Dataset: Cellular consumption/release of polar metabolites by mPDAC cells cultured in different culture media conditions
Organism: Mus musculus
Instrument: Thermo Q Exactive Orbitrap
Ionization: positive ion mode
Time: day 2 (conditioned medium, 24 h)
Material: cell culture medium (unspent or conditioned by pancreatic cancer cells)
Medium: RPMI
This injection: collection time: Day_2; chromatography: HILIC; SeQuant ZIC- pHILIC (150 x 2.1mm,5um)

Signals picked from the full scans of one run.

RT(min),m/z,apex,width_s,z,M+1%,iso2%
1.54,171.186,7.4e4,53,-,-,-
1.58,144.983,6.3e5,101,-,-,-
1.58,133.064,4.4e4,30,-,-,-
1.74,354.337,3.2e5,87,-,-,-
1.74,157.170,2.5e5,33,-,-,-
1.76,591.497,3.9e5,5,-,-,-
1.76,146.981,2.8e5,102,-,-,-
1.76,665.534,2.3e5,4,-,-,-
1.80,621.311,6.4e5,14,-,-,-
1.80,795.773,5.5e5,14,-,-,-
1.80,622.315,4.3e5,8,-,-,-
1.80,792.627,4.0e5,13,-,-,-
1.80,90.410,2.5e5,5,-,-,-
1.82,493.328,6.5e5,13,-,-,-
1.82,758.222,6.4e5,12,1,72,-
1.82,82.514,6.4e5,5,-,-,-
1.82,837.621,5.8e5,17,-,-,-
1.82,646.662,5.7e5,12,-,-,-
1.82,458.421,5.7e5,17,-,-,-
1.82,786.702,5.7e5,15,-,-,-
1.82,647.460,5.0e5,11,-,-,-
1.82,548.302,5.0e5,14,-,-,-
1.82,480.158,4.9e5,7,-,-,-
1.82,921.712,4.6e5,7,-,-,-
1.82,72.814,4.1e5,9,-,-,-
1.82,72.701,3.9e5,16,-,-,-
1.82,617.627,3.9e5,7,-,-,-
1.82,86.626,3.8e5,6,-,-,-
1.82,91.969,3.7e5,5,-,-,-
1.82,87.298,3.5e5,12,-,-,-
1.82,656.583,3.5e5,8,-,-,-
1.82,371.316,3.4e5,9,-,-,-
1.82,70.925,3.3e5,7,-,-,-
1.82,190.050,3.1e5,8,-,-,-
1.82,407.431,3.0e5,7,-,-,-
1.84,388.343,5.1e5,15,-,-,-
1.84,523.463,4.9e5,10,-,-,-
1.84,668.638,4.8e5,11,-,-,-
1.84,91.297,4.4e5,16,-,-,-
1.84,88.631,4.3e5,9,-,-,-
1.84,925.742,4.2e5,7,-,-,-
1.84,758.569,4.0e5,14,-,-,-
1.84,250.890,3.7e5,11,-,-,-
1.84,767.653,3.7e5,19,-,-,-
1.84,660.669,3.7e5,7,-,-,-
1.84,144.157,3.6e5,5,-,-,-
1.84,436.310,3.4e5,7,-,-,-
1.84,776.628,3.3e5,7,-,-,-
1.84,88.855,3.2e5,15,-,-,-
1.86,487.406,6.4e5,17,-,-,-
1.86,906.260,6.3e5,23,-,-,-
1.86,819.676,6.2e5,16,-,-,-
1.86,784.584,5.1e5,15,-,-,-
1.86,350.418,5.1e5,21,-,-,-
1.86,92.079,4.4e5,19,-,-,-
1.86,184.731,4.2e5,21,-,-,-
1.86,119.329,3.9e5,21,-,-,-
1.86,83.960,3.6e5,6,-,-,-
1.86,453.288,3.6e5,8,-,-,-
1.86,479.320,3.5e5,12,-,-,-
1.86,75.719,3.5e5,8,-,-,-
1.86,90.412,3.5e5,11,-,-,-
1.86,90.188,3.4e5,9,-,-,-
1.86,206.678,3.3e5,8,-,-,-
1.86,395.814,3.2e5,16,-,-,-
1.86,138.066,3.1e5,9,-,-,-
1.86,444.406,3.1e5,12,-,-,-
1.86,264.962,3.0e5,19,-,-,-
1.88,463.333,5.8e5,10,-,-,-
1.88,159.605,5.5e5,15,-,-,-
1.88,586.854,5.4e5,8,-,-,-
1.88,942.635,5.2e5,14,-,-,-
1.88,468.390,4.9e5,15,-,-,-
1.88,149.024,4.8e5,24,-,-,-
1.88,421.286,4.6e5,16,-,-,-
1.88,806.664,4.6e5,11,-,-,-
1.88,91.520,4.6e5,21,-,-,-
1.88,86.626,4.4e5,13,-,-,-
1.88,469.815,4.4e5,13,-,-,-
1.88,159.488,4.2e5,24,-,-,-
1.88,197.556,4.1e5,20,-,-,-
1.88,227.562,3.7e5,9,-,-,-
1.88,192.272,3.7e5,22,-,-,-
1.88,85.216,3.2e5,9,-,-,-
1.88,109.809,3.2e5,22,-,-,-
1.88,158.611,3.1e5,15,-,-,-
1.88,107.608,3.0e5,26,-,-,-
1.88,97.533,2.9e5,10,-,-,-
1.90,615.575,6.5e5,17,-,-,-
1.90,91.407,6.2e5,16,-,-,-
1.90,923.727,5.8e5,9,-,-,-
1.90,408.369,5.6e5,14,-,-,-
1.90,745.646,5.1e5,19,-,-,-
1.90,424.008,4.9e5,22,-,-,-
1.90,560.416,4.7e5,12,-,-,-
1.90,751.622,4.5e5,20,-,-,-
1.90,480.336,4.4e5,9,-,-,-
1.90,88.965,4.4e5,16,-,-,-
1.90,711.574,4.3e5,22,-,-,-
1.90,951.638,4.3e5,11,-,-,-
1.90,245.196,4.3e5,14,-,-,-
1.90,168.776,4.1e5,23,-,-,-
1.90,70.494,3.9e5,10,-,-,-
1.90,162.562,3.6e5,16,-,-,-
1.90,570.460,3.6e5,6,-,-,-
1.90,221.040,3.6e5,23,-,-,-
1.90,128.709,3.4e5,9,-,-,-
1.90,232.648,3.4e5,8,-,-,-
1.90,81.562,3.3e5,14,-,-,-
1.90,206.175,3.3e5,19,-,-,-
1.90,79.622,3.2e5,22,-,-,-
1.90,149.338,3.1e5,27,-,-,-
1.90,329.140,3.0e5,9,-,-,-
1.90,102.889,2.8e5,15,-,-,-
1.90,187.724,2.5e5,8,-,-,-
1.92,865.306,6.2e5,14,-,-,-
1.92,907.261,6.0e5,15,1,81,59
1.92,648.467,5.5e5,19,-,-,-
1.92,784.723,5.0e5,20,-,-,-
1.92,830.687,4.3e5,23,-,-,-
1.92,256.782,4.1e5,17,-,-,-
1.92,384.584,4.1e5,22,-,-,-
1.92,91.743,4.0e5,16,-,-,-
1.92,536.167,3.8e5,11,-,-,-
1.92,760.221,3.7e5,14,-,-,-
1.92,216.327,3.7e5,19,-,-,-
1.92,472.364,3.5e5,10,-,-,-
1.92,250.889,3.5e5,27,-,-,-
1.92,301.950,3.3e5,19,-,-,-
1.92,179.950,3.2e5,15,-,-,-
1.92,92.304,3.1e5,14,-,-,-
1.92,320.607,2.9e5,15,-,-,-
1.92,213.099,2.8e5,7,-,-,-
1.92,98.851,2.5e5,19,-,-,-
1.94,88.519,6.5e5,14,-,-,-
1.94,846.683,5.5e5,19,-,-,-
1.94,336.327,5.4e5,13,-,-,-
1.94,761.650,5.2e5,22,-,-,-
1.94,357.301,5.1e5,17,-,-,-
1.94,294.446,4.5e5,21,-,-,-
1.94,88.741,4.4e5,23,-,-,-
1.94,523.471,4.3e5,16,-,-,-
1.94,82.626,4.3e5,10,-,-,-
1.94,92.482,3.7e5,27,-,-,-
1.94,146.713,3.5e5,13,-,-,-
1.94,133.073,3.2e5,16,-,-,-
1.94,211.764,3.2e5,15,-,-,-
1.94,130.864,3.0e5,21,-,-,-
1.94,74.540,2.7e5,9,-,-,-
1.96,894.701,6.0e5,24,-,-,-
1.96,135.081,5.5e5,10,-,-,-
1.96,79.288,4.4e5,22,-,-,-
1.96,333.300,4.1e5,17,-,-,-
1.96,319.285,3.9e5,21,-,-,-
1.96,725.616,3.8e5,12,-,-,-
1.96,188.445,3.3e5,21,-,-,-
1.96,506.440,3.2e5,12,-,-,-
1.96,89.217,3.1e5,14,-,-,-
1.96,541.362,2.9e5,12,-,-,-
1.96,232.650,2.9e5,16,-,-,-
1.96,75.805,2.8e5,10,-,-,-
1.98,439.421,5.1e5,21,-,-,-
1.98,303.290,4.7e5,9,-,-,-
1.98,752.635,4.1e5,17,-,-,-
1.98,802.663,4.0e5,21,-,-,-
1.98,175.095,3.8e5,17,-,-,-
1.98,424.000,3.8e5,13,-,-,-
1.98,99.431,3.3e5,20,-,-,-
1.98,173.116,3.0e5,12,-,-,-
1.98,152.945,2.9e5,8,-,-,-
1.98,165.626,2.9e5,30,-,-,-
1.98,136.105,2.9e5,27,-,-,-
1.98,421.318,2.7e5,17,-,-,-
2.00,302.356,6.3e5,15,-,-,-
2.00,728.586,6.3e5,19,-,-,-
2.00,638.180,6.2e5,8,-,-,-
2.00,832.763,4.7e5,22,-,-,-
2.00,662.499,4.6e5,16,-,-,-
2.00,314.278,4.1e5,19,-,-,-
2.00,437.194,3.9e5,20,-,-,-
2.00,188.488,3.8e5,7,-,-,-
2.00,701.560,3.7e5,16,-,-,-
2.00,382.302,3.3e5,16,-,-,-
2.00,769.703,3.2e5,14,-,-,-
2.00,79.115,3.1e5,15,-,-,-
2.00,98.840,3.1e5,19,-,-,-
2.00,201.666,2.6e5,9,-,-,-
2.02,356.353,6.3e5,17,-,-,-
2.02,650.542,5.3e5,23,-,-,-
2.02,678.572,5.2e5,19,-,-,-
2.02,388.184,4.6e5,16,-,-,-
2.02,427.304,4.3e5,23,-,-,-
2.02,144.157,3.4e5,6,-,-,-
2.02,76.508,3.4e5,10,-,-,-
2.04,373.311,5.5e5,15,-,-,-
2.04,341.306,4.9e5,31,-,-,-
2.04,360.180,4.3e5,14,-,-,-
2.04,327.254,4.0e5,19,-,-,-
2.04,701.592,3.4e5,15,-,-,-
2.05,686.512,5.4e5,20,-,-,-
2.05,769.505,3.7e5,10,-,-,-
2.05,441.338,3.3e5,20,-,-,-
2.07,281.139,5.0e5,29,-,-,-
2.07,706.591,4.1e5,21,-,-,-
2.07,119.086,4.0e5,13,-,-,-
2.07,243.183,3.8e5,8,-,-,-
2.07,742.471,3.5e5,13,-,-,-
2.07,525.376,3.4e5,22,-,-,-
2.07,713.544,2.5e5,13,-,-,-
2.07,245.195,2.3e5,27,-,-,-
2.07,437.022,2.3e5,13,-,-,-
2.07,77.302,1.9e5,13,-,-,-
2.09,332.288,5.5e5,37,-,-,-
2.09,686.636,5.4e5,14,-,-,-
2.09,420.202,4.4e5,16,-,-,-
2.09,523.459,3.3e5,8,-,-,-
2.09,358.223,2.8e5,15,-,-,-
2.09,294.228,2.7e5,13,-,-,-
2.09,269.175,1.8e5,18,-,-,-
2.11,374.218,4.6e5,16,-,-,-
2.11,330.337,4.4e5,16,-,-,-
2.11,76.507,2.8e5,9,-,-,-
2.11,344.207,2.4e5,18,-,-,-
2.13,790.548,6.0e5,32,-,-,-
2.13,522.357,5.7e5,25,-,-,-
2.13,330.192,5.5e5,15,-,-,-
2.13,288.254,4.1e5,20,-,-,-
2.13,388.197,3.7e5,20,-,-,-
2.13,358.186,2.9e5,9,-,-,-
2.13,683.544,2.1e5,37,-,-,-
2.13,660.161,2.0e5,6,-,-,-
2.15,818.580,5.8e5,34,-,-,-
2.15,244.155,4.8e5,11,-,-,-
2.15,456.447,3.7e5,37,-,-,-
2.15,458.236,3.6e5,13,-,-,-
2.15,360.202,3.3e5,18,-,-,-
2.15,314.160,3.1e5,15,-,-,-
2.15,267.160,3.1e5,11,-,-,-
2.15,376.234,3.1e5,15,-,-,-
2.15,693.536,2.9e5,10,-,-,-
2.15,267.123,2.7e5,15,-,-,-
2.15,372.202,2.5e5,13,-,-,-
2.15,346.223,2.5e5,9,-,-,-
2.15,402.213,2.3e5,13,-,-,-
2.17,501.371,5.2e5,18,-,-,-
2.17,286.165,5.0e5,13,-,-,-
2.17,213.113,3.7e5,9,-,-,-
2.17,211.133,3.0e5,28,-,-,-
2.17,258.171,2.7e5,15,-,-,-
2.17,362.182,2.5e5,25,-,-,-
2.17,406.244,2.3e5,14,-,-,-
2.17,416.229,1.9e5,11,-,-,-
2.17,793.661,1.7e5,7,-,-,-
2.19,217.108,4.4e5,11,-,-,-
2.19,302.197,4.3e5,15,-,-,-
2.19,302.160,4.1e5,26,-,-,-
2.19,390.213,4.1e5,18,-,-,-
2.19,272.186,3.9e5,11,-,-,-
2.19,789.551,3.3e5,16,-,-,-
2.19,436.197,3.2e5,11,-,-,-
2.19,548.444,3.1e5,20,-,-,-
2.19,157.170,3.0e5,35,-,-,-
2.19,239.128,2.8e5,28,-,-,-
2.19,494.325,2.7e5,11,-,-,-
2.19,230.140,2.7e5,30,-,-,-
2.19,523.360,2.6e5,13,-,-,-
2.19,405.415,2.5e5,16,-,-,-
2.19,374.182,1.8e5,11,-,-,-
2.21,300.181,4.2e5,19,-,-,-
2.21,135.081,3.6e5,15,-,-,-
2.21,255.123,3.4e5,13,-,-,-
2.21,545.425,3.3e5,15,-,-,-
2.21,419.171,2.7e5,14,-,-,-
2.21,388.234,2.6e5,20,-,-,-
2.21,543.409,2.6e5,16,-,-,-
2.21,304.212,2.6e5,6,-,-,-
2.21,290.197,2.5e5,19,-,-,-
2.21,348.166,2.3e5,13,-,-,-
2.21,153.091,2.2e5,8,-,-,-
2.21,203.148,2.2e5,12,-,-,-
2.21,523.469,2.1e5,7,-,-,-
2.21,336.202,2.0e5,15,-,-,-
2.21,294.448,2.0e5,7,-,-,-
2.21,216.327,1.6e5,9,-,-,-
2.23,346.186,4.9e5,15,-,-,-
2.23,274.085,3.4e5,9,-,-,-
2.23,251.128,2.9e5,7,-,-,-
2.23,269.139,2.8e5,18,-,-,-
2.23,255.160,2.6e5,15,-,-,-
2.23,334.223,2.4e5,13,-,-,-
2.23,551.503,2.4e5,12,-,-,-
2.23,536.214,1.7e5,12,-,-,-
2.23,209.118,1.6e5,20,-,-,-
2.25,227.128,5.2e5,24,-,-,-
2.25,200.165,2.5e5,12,-,-,-
2.25,285.170,2.1e5,13,-,-,-
2.25,460.270,2.0e5,14,-,-,-
2.25,165.091,1.9e5,27,-,-,-
2.25,137.096,1.8e5,25,-,-,-
2.25,518.406,1.8e5,16,-,-,-
2.25,320.207,1.6e5,7,-,-,-
2.27,332.171,4.9e5,21,-,-,-
2.27,371.327,3.3e5,19,-,-,-
2.27,260.186,3.0e5,11,-,-,-
2.27,283.154,2.6e5,13,-,-,-
2.27,229.200,2.6e5,15,-,-,-
2.27,376.197,2.3e5,19,-,-,-
2.27,123.081,2.0e5,16,-,-,-
2.27,273.134,1.8e5,18,-,-,-
2.27,230.248,1.8e5,11,-,-,-
2.27,243.160,1.6e5,17,-,-,-
2.29,451.289,5.9e5,33,-,-,-
2.29,278.160,5.1e5,11,-,-,-
2.29,241.144,3.0e5,22,-,-,-
2.29,479.320,2.8e5,19,-,-,-
2.29,360.061,2.6e5,11,-,-,-
2.29,313.322,2.2e5,12,-,-,-
2.29,229.144,2.2e5,26,-,-,-
2.29,520.335,1.9e5,14,-,-,-
2.29,245.139,1.9e5,20,-,-,-
2.29,271.155,1.7e5,22,-,-,-
2.29,980.279,1.7e5,11,-,-,-
2.29,772.612,1.7e5,12,-,-,-
2.29,88.743,1.5e5,11,-,-,-
2.29,159.484,1.4e5,11,-,-,-
2.29,225.149,1.3e5,9,-,-,-
2.31,432.280,5.8e5,13,1,21,-
2.31,476.308,3.8e5,13,-,-,-
2.31,362.218,2.7e5,19,-,-,-
2.31,272.259,2.2e5,16,-,-,-
2.31,223.133,2.2e5,18,-,-,-
2.31,349.205,2.1e5,9,-,-,-
2.31,331.176,1.8e5,15,-,-,-
2.31,530.263,1.6e5,20,-,-,-
2.33,424.094,2.0e5,9,-,-,-
2.33,278.197,1.9e5,8,-,-,-
2.33,316.140,1.6e5,17,-,-,-
2.33,467.349,1.4e5,15,-,-,-
2.33,273.170,1.3e5,13,-,-,-
2.33,223.097,1.3e5,19,-,-,-
2.35,292.140,6.4e5,12,-,-,-
2.35,481.320,2.3e5,31,-,-,-
2.35,287.149,1.8e5,12,-,-,-
2.35,181.123,1.8e5,15,-,-,-
2.35,749.594,1.7e5,11,-,-,-
2.35,553.928,1.5e5,9,-,-,-
2.35,146.118,1.3e5,6,-,-,-
2.35,415.326,1.2e5,7,-,-,-
2.35,504.432,1.2e5,7,-,-,-
2.37,438.437,3.4e5,36,-,-,-
2.37,496.364,2.0e5,13,-,-,-
2.37,187.097,1.9e5,21,-,-,-
2.37,776.622,1.7e5,11,-,-,-
2.39,226.181,4.9e5,13,-,-,-
2.39,357.279,3.3e5,13,-,-,-
2.39,457.241,2.6e5,26,-,-,-
2.39,195.113,1.8e5,9,-,-,-
2.39,745.560,1.8e5,9,-,-,-
2.39,327.202,1.6e5,8,-,-,-
2.39,353.049,1.5e5,8,-,-,-
2.39,180.102,1.3e5,18,-,-,-
2.39,424.364,1.2e5,12,-,-,-
2.39,374.182,1.1e5,8,-,-,-
2.41,343.296,6.1e5,17,1,28,-
2.41,220.155,3.7e5,12,-,-,-
2.41,384.224,1.8e5,11,-,-,-
2.41,415.283,1.1e5,6,-,-,-
2.41,313.165,8.1e4,11,-,-,-
2.43,167.107,2.3e5,26,-,-,-
2.43,333.145,2.2e5,11,-,-,-
2.43,740.606,1.7e5,15,-,-,-
2.43,334.150,1.6e5,19,-,-,-
2.45,364.197,2.0e5,19,-,-,-
2.45,259.155,1.7e5,17,-,-,-
2.45,149.096,1.7e5,6,-,-,-
2.45,203.128,1.0e5,6,-,-,-
2.45,854.583,1.0e5,5,-,-,-
2.45,170.118,8.9e4,20,-,-,-
2.47,283.176,5.9e5,8,-,-,-
2.47,232.155,4.0e5,10,-,-,-
2.47,195.138,2.5e5,21,-,-,-
2.47,195.102,2.4e5,11,-,-,-
2.47,128.107,2.2e5,8,-,-,-
2.47,271.118,2.0e5,8,-,-,-
2.47,153.091,2.0e5,15,-,-,-
2.47,306.182,1.9e5,18,-,-,-
2.47,320.366,1.8e5,30,-,-,-
2.47,360.363,1.5e5,38,-,-,-
2.47,177.091,1.4e5,10,-,-,-
2.47,308.171,1.2e5,12,-,-,-
2.47,215.176,1.1e5,8,-,-,-
2.47,350.218,9.9e4,7,-,-,-
2.47,167.071,9.5e4,12,-,-,-
2.49,183.102,5.0e5,24,-,-,-
2.49,320.171,4.6e5,13,-,-,-
2.49,187.145,4.2e5,12,-,-,-
2.49,243.123,4.0e5,8,-,-,-
2.49,340.260,3.7e5,8,-,-,-
2.49,257.139,3.4e5,12,-,-,-
2.49,288.145,3.3e5,17,-,-,-
